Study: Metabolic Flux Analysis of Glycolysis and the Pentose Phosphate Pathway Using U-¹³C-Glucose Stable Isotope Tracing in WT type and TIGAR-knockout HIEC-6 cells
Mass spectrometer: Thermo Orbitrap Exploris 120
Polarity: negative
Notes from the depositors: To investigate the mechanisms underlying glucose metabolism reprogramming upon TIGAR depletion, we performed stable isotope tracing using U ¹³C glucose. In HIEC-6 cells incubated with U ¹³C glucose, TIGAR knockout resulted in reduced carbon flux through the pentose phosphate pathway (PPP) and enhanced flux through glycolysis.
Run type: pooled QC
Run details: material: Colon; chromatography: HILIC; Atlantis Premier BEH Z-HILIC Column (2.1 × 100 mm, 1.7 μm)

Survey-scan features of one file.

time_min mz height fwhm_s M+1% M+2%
5.55 78.9590 7.8e5 2 - -
5.56 732.0416 4.8e5 4 - -
5.56 99.9257 2.4e5 8 - -
5.56 270.9316 9.5e5 2 - -
5.56 480.1835 6.0e5 3 23 -
5.56 135.8948 4.7e5 4 - -
5.56 744.9954 4.0e5 3 41 -
5.56 100.9336 1.8e5 2 - -
5.57 178.8842 1.5e6 1 - -
5.57 158.9391 1.4e6 2 - -
5.57 650.0382 1.0e6 3 18 -
5.57 202.0788 9.7e5 1 20 -
5.57 710.0599 6.6e5 3 29 -
5.57 634.5337 5.0e5 2 46 -
5.57 662.9921 4.9e5 3 35 -
5.57 494.0469 4.4e5 2 - -
5.57 303.0835 2.9e5 2 - -
5.57 218.8519 2.5e5 2 - -
5.57 636.0434 2.3e5 1 - -
5.57 942.5877 1.9e5 2 59 -
5.57 282.0385 1.8e5 3 - -
5.57 302.5335 1.4e6 2 23 -
5.57 250.9054 7.4e5 2 - -
5.57 644.0308 4.7e5 2 - -
5.57 661.9939 4.7e5 2 - -
5.57 111.0200 3.8e5 3 - -
5.57 628.5579 3.6e5 2 - -
5.57 684.0514 3.6e5 1 - -
5.57 634.0345 3.5e5 2 66 -
5.57 726.0342 3.5e5 2 21 -
5.57 193.9001 3.2e5 2 - -
5.57 743.9973 2.9e5 3 - -
5.57 656.5153 2.6e5 2 71 -
5.57 151.5198 2.0e5 1 - -
5.57 170.9391 2.0e5 2 - -
5.57 959.5572 1.9e5 1 174 -
5.57 159.9393 1.9e5 4 - -
5.57 733.0454 1.8e5 3 - -
5.57 266.9216 1.7e6 2 - -
5.57 217.8539 1.2e6 2 7 -
5.57 270.9144 1.1e6 2 - -
5.57 197.8950 1.0e6 2 17 -
5.57 220.8949 9.9e5 2 - -
5.57 197.9027 8.8e5 2 - -
5.57 203.0866 6.5e5 2 - -
5.57 380.9449 6.4e5 1 - -
5.57 232.8949 6.4e5 2 - -
5.57 820.0361 6.3e5 2 29 -
5.57 358.9477 6.2e5 1 11 -
5.57 398.9555 6.2e5 1 - -
5.57 214.8593 6.1e5 2 - -
5.57 181.9001 5.9e5 2 9 -
5.57 164.9050 5.1e5 2 - -
5.57 639.0474 5.1e5 2 57 -
5.57 194.9005 4.5e5 2 - -
5.57 259.0225 4.3e5 2 - -
5.57 645.5246 3.6e5 2 77 -
5.57 248.9571 3.6e5 1 - -
5.57 286.9266 3.5e5 2 - -
5.57 294.8311 3.5e5 2 28 -
5.57 89.0244 3.4e5 10 - -
5.57 563.0687 3.4e5 2 20 -
5.57 178.9055 3.1e5 1 - -
5.57 228.9575 3.1e5 2 - -
5.57 953.5782 2.9e5 2 29 -
5.57 645.0244 2.5e5 2 - -
5.57 328.8828 2.4e5 2 - -
5.57 198.8932 2.2e5 2 - -
5.57 558.0649 2.2e5 2 - -
5.57 688.9968 1.8e5 1 - -
5.58 136.8917 1.5e6 6 - -
5.58 798.0543 9.9e5 2 21 7
5.58 201.0709 3.7e5 2 - -
5.58 174.9469 3.2e5 2 - -
5.58 724.0458 3.0e5 2 - -
5.58 199.8510 2.3e5 2 - -
5.58 344.8988 1.8e5 2 - -
5.58 399.9738 3.8e5 1 - -
5.58 748.0152 2.9e5 3 - -
5.58 101.0244 2.8e5 2 - -
5.58 114.9493 1.9e5 3 - -
5.59 200.9546 2.4e5 3 - -
5.59 186.0408 1.7e5 2 - -
5.60 300.0490 4.9e5 3 11 -
5.60 177.9031 2.8e5 5 - -
5.60 176.8953 7.1e5 2 - -
5.61 192.9114 1.0e6 4 - -
5.61 236.9528 7.5e5 5 - -
5.61 282.9577 2.4e5 5 - -
5.62 158.9391 5.1e5 1 - -
5.62 399.9797 1.9e5 4 14 -
5.62 118.9269 2.6e5 5 - -
5.62 305.0231 2.4e5 4 - -
5.62 274.1045 2.4e5 2 12 -
5.62 480.9850 2.0e5 4 - -
5.62 117.9287 1.1e6 5 - -
5.62 236.9713 1.0e6 8 6 -
5.62 223.0200 2.0e5 4 - -
5.62 218.9583 2.0e5 19 - -
5.63 154.9474 2.5e5 4 - -
5.63 481.9831 2.8e5 4 - -
5.64 135.8948 3.6e5 4 - -
5.64 147.0298 1.8e5 1 - -
5.64 136.8917 7.6e5 2 - -
5.64 176.8953 6.8e5 2 - -
5.64 158.9391 5.2e5 2 - -
5.64 114.9341 4.6e5 2 - -
5.64 99.9257 2.1e5 3 - -
5.66 217.8539 1.4e6 1 - -
5.66 147.0299 6.1e5 1 - -
5.66 214.8594 5.8e5 1 - -
5.66 129.0194 4.0e5 2 - -
5.66 218.8519 2.8e5 1 - -
5.66 328.9373 7.6e5 1 - -
5.66 229.0119 3.1e5 1 - -
5.66 201.0170 1.9e5 2 - -
5.67 198.8990 1.3e6 1 - -
5.67 469.7998 6.1e5 2 - -
5.67 202.9690 6.0e5 1 - -
5.67 426.0128 4.1e5 1 - -
5.67 468.8020 3.9e5 1 - -
5.67 554.8233 3.5e5 1 - -
5.67 254.9133 9.9e5 1 - -
5.67 349.8409 9.7e5 7 - -
5.67 213.9083 6.9e5 2 - -
5.67 521.9834 9.2e5 2 - -
5.67 610.7997 5.0e5 6 - -
5.67 330.8794 4.9e5 7 - -
5.67 554.7791 3.5e5 4 - -
5.67 182.9969 1.8e5 1 - -
5.67 232.8556 1.8e5 2 - -
5.68 448.8154 5.2e5 7 - -
5.68 202.9323 4.6e5 6 - -
5.68 318.9199 4.2e5 4 - -
5.68 331.8305 2.6e5 5 - -
5.68 505.9885 2.2e5 5 - -
5.68 446.8201 1.3e6 7 - -
5.68 488.8772 1.2e6 4 - -
5.68 276.8612 1.2e6 6 14 -
5.68 348.8431 9.0e5 7 - -
5.68 260.9391 5.5e5 6 - -
5.68 684.8307 5.1e5 4 - -
5.68 652.7559 4.0e5 3 - -
5.68 667.7172 2.9e5 5 - -
5.68 804.7899 2.9e5 4 - -
5.68 232.9024 2.9e5 8 - -
5.68 458.8098 2.4e5 4 - -
5.68 278.8843 2.0e5 4 - -
5.69 177.9402 6.7e5 3 - -
5.69 160.9297 5.1e5 3 - -
5.69 397.8898 3.9e5 5 - -
5.69 732.7220 3.9e5 4 - -
5.69 258.8507 3.8e5 7 - -
5.69 481.9773 3.1e5 2 - -
5.69 676.7453 2.3e5 4 - -
5.69 782.8077 2.3e5 3 - -
5.69 300.9093 2.0e5 5 - -
5.69 412.8823 1.3e6 7 - -
5.69 513.8226 3.7e5 2 - -
5.69 608.8360 2.9e5 6 - -
5.69 728.7948 2.3e5 2 - -
5.70 398.8861 1.6e6 5 - -
5.70 350.8385 3.0e5 5 - -
5.70 880.7849 2.3e5 2 - -
5.70 317.8686 1.9e5 5 - -
5.70 176.9308 1.1e6 3 - -
5.70 298.8583 5.4e5 5 - -
5.70 654.7636 2.5e5 5 - -
5.70 666.7192 1.8e5 4 - -
5.70 280.9465 1.8e5 5 - -
5.71 586.8541 1.1e6 4 - -
5.71 176.9422 1.0e6 2 - -
5.71 176.9434 3.8e5 3 - -
5.71 544.7970 2.7e5 7 - -
5.71 754.7050 2.4e5 2 - -
5.71 510.8590 5.0e5 5 - -
5.71 428.8560 2.8e5 5 - -
5.71 296.8949 7.9e5 5 - -
5.71 89.0244 5.2e5 17 - -
5.71 203.0822 4.8e5 6 - -
5.71 556.7866 3.2e5 6 - -
5.71 279.9491 2.8e5 5 - -
5.71 634.7450 2.8e5 4 - -
5.71 545.7951 2.1e5 3 - -
5.71 474.8126 1.9e5 5 - -
5.72 254.9133 1.2e6 3 - -
5.72 96.9718 1.1e6 4 - -
5.72 534.8050 5.6e5 5 - -
5.72 250.8663 3.1e5 4 - -
5.72 452.8019 2.0e5 5 - -
5.72 618.7859 1.8e5 5 - -
5.72 201.0710 1.2e6 5 - -
5.73 229.0119 7.4e5 3 - -
5.73 706.8128 3.5e5 4 - -
5.73 585.0769 2.4e5 2 - -
5.73 174.9469 1.1e6 4 - -
5.73 762.7329 1.9e5 5 - -
5.74 535.0373 1.2e6 2 19 -
5.74 152.9864 4.5e5 2 - -
5.74 96.9741 2.7e5 4 - -
